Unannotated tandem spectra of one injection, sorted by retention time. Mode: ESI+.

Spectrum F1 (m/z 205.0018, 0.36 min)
56.9653 87
84.0445 43
84.9600 41
85.0285 79
98.9753 95
115.0062 48
116.9859 79
126.0552 59
128.9508 63
134.9964 59
135.9452 86
138.0550 52
142.0863 45
146.0815 70
153.9556 51
158.9966 57
163.0282 78
175.9770 99
177.0067 100
177.0447 87
188.0922 41
195.0182 41

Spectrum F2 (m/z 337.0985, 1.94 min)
59.0496 43
69.0339 54
87.0445 36
95.0492 43
95.0855 52
99.0444 100
102.0914 38
109.0644 46
109.1012 34
121.1014 36
122.0598 52
123.0802 58
125.0962 43
141.0909 50
143.1065 37
149.0957 38
181.0867 37
195.0616 36
279.1201 48
319.1140 64
319.1494 59
320.1526 42

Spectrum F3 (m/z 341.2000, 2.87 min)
71.0495 50
79.0545 45
81.0700 57
93.0698 57
95.0492 61
95.0854 59
97.0648 49
99.0441 100
107.0856 73
109.0649 65
121.1012 44
123.0805 62
125.0961 72
135.0802 83
139.0752 45
149.0598 46
153.0911 68
163.1123 54
165.0909 46
197.0123 70
289.1796 46
305.1741 55

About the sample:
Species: Homo sapiens
Mass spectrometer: Q Exactive
Study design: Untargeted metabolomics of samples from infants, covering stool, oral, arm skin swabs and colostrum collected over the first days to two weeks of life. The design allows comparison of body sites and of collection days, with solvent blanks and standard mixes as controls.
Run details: material: arm skin swab; method: C18 reverse phase, positive ESI, Q Exactive; time: day 3; extract: ethanol-water (9:1)
